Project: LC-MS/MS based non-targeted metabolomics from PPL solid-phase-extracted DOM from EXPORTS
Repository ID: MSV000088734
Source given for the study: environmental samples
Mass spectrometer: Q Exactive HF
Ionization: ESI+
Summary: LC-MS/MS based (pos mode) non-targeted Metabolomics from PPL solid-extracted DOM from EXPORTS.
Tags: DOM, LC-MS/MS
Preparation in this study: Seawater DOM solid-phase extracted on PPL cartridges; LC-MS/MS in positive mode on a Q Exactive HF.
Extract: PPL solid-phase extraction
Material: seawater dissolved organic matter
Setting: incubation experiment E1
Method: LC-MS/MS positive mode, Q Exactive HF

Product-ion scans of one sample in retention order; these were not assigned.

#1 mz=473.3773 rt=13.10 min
57.0710 <6>; 74.0971 <100>; 80.9485 <9>; 82.9456 <9>; 160.0125 <6>; 216.9653 <54>; 303.3232 <15>; 304.9505 <7>

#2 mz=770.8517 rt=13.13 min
65.0105 <6>; 68.9967 <7>; 90.9771 <54>; 97.0991 <7>; 100.1129 <5>; 129.9875 <21>; 153.0954 <6>; 158.9640 <61>; 210.1853 <8>; 226.9515 <100>; 294.9401 <8>; 371.1616 <11>; 373.1681 <6>

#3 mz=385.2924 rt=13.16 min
174.0765 <7>; 283.1955 <5>; 303.3228 <15>; 385.2935 <100>

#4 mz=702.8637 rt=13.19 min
62.9827 <4>; 90.9772 <74>; 129.9878 <16>; 158.9643 <64>; 218.9286 <16>; 226.9517 <100>; 265.9602 <5>; 352.1590 <4>; 362.9249 <6>; 371.1621 <8>; 491.4469 <4>; 658.0946 <5>

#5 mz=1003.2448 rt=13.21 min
80.9485 <7>; 111.8971 <5>; 129.9878 <6>; 155.8140 <6>; 216.9523 <18>; 216.9788 <21>; 226.9516 <9>; 265.9620 <7>; 303.3394 <12>; 1003.2416 <100>

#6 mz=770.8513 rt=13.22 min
90.9771 <55>; 103.9744 <5>; 103.9824 <5>; 129.9881 <18>; 158.9642 <60>; 210.1854 <8>; 226.9517 <100>; 294.9393 <7>; 371.1637 <15>; 560.5638 <6>; 639.2722 <5>; 736.9369 <5>

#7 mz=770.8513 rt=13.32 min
90.9770 <65>; 129.9874 <18>; 158.9642 <64>; 216.9237 <7>; 226.9515 <100>; 233.9149 <6>; 265.9627 <6>; 303.3190 <10>; 362.9248 <11>; 371.1618 <9>; 548.5533 <6>

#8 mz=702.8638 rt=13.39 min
54.0340 <4>; 79.9450 <4>; 89.0605 <5>; 90.9772 <78>; 129.9878 <12>; 130.0230 <4>; 158.9640 <60>; 226.9515 <100>; 354.9733 <5>; 371.1626 <11>

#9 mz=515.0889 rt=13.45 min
90.9773 <12>; 142.9388 <21>; 158.9648 <3>; 303.3143 <5>; 303.3490 <4>; 311.1264 <100>; 352.1521 <5>; 379.1146 <7>

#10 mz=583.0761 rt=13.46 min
74.0971 <9>; 80.9480 <3>; 86.0741 <3>; 90.9772 <25>; 142.9383 <22>; 158.9646 <7>; 168.0709 <3>; 169.0995 <3>; 216.8602 <20>; 248.8253 <4>; 303.3276 <7>; 311.1264 <100>; 352.1542 <4>; 379.1137 <12>

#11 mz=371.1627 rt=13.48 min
56.9449 <1>; 77.9823 <1>; 80.9485 <7>; 82.9455 <20>; 125.1057 <2>; 129.9875 <2>; 142.9389 <10>; 144.9351 <2>; 303.3244 <3>; 311.1259 <21>; 313.1253 <3>; 371.1628 <100>

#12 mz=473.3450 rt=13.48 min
74.0971 <35>; 184.8882 <8>; 220.2648 <11>; 254.8902 <5>; 473.3464 <100>
